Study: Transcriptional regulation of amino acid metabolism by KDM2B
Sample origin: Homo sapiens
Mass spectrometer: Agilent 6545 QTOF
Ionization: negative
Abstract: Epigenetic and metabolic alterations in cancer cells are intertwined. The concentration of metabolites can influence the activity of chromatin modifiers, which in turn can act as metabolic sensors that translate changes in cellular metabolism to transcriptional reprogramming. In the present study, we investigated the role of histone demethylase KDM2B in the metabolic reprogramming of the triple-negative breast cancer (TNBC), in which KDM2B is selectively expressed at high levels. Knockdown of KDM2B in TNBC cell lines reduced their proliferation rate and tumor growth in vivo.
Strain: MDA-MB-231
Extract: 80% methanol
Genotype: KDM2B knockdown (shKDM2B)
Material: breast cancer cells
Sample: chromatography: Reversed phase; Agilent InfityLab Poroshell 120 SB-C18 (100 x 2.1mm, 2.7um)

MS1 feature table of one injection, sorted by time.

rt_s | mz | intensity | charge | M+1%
675 | 186.9979 | 5.6e4 | - | -
675 | 188.9322 | 4.2e4 | - | -
675 | 435.0282 | 4.1e4 | - | -
675 | 329.1604 | 3.6e4 | - | -
676 | 303.0551 | 1.6e5 | - | -
676 | 365.0243 | 1.1e5 | - | -
676 | 315.0278 | 7.3e4 | - | -
676 | 344.9792 | 6.1e4 | - | -
676 | 697.8728 | 4.9e4 | 2 | 90
676 | 461.1932 | 4.0e4 | 1 | 31
676 | 120.0443 | 1.0e5 | - | -
677 | 267.0772 | 1.8e5 | 1 | 19
678 | 298.9960 | 6.2e4 | - | -
678 | 434.9916 | 5.0e4 | - | -
679 | 319.0383 | 1.6e5 | - | -
679 | 197.0025 | 4.9e4 | - | -
680 | 244.9850 | 8.1e4 | - | -
680 | 473.0262 | 5.0e4 | - | -
682 | 257.1397 | 2.7e5 | 1 | 19
682 | 264.0366 | 8.6e4 | - | -
682 | 713.4020 | 1.3e5 | 1 | 41
682 | 303.0076 | 1.2e5 | - | -
682 | 164.9263 | 9.4e4 | - | -
682 | 379.0397 | 7.0e4 | - | -
682 | 229.0088 | 6.6e4 | - | -
682 | 267.0062 | 6.0e4 | - | -
683 | 253.0101 | 6.3e4 | 1 | 13
683 | 411.0469 | 5.5e4 | - | -
683 | 376.9867 | 6.2e4 | - | -
684 | 389.1814 | 6.8e4 | 1 | 27
684 | 259.1187 | 4.7e4 | - | -
685 | 187.0966 | 6.1e4 | - | -
685 | 107.0143 | 4.5e4 | - | -
685 | 287.1977 | 3.6e4 | - | -
685 | 311.0133 | 7.5e4 | - | -
685 | 185.1176 | 5.9e4 | 1 | 14
686 | 395.0345 | 6.8e4 | - | -
686 | 257.0023 | 4.6e4 | - | -
687 | 247.0280 | 1.1e5 | - | -
687 | 215.1282 | 5.2e4 | - | -
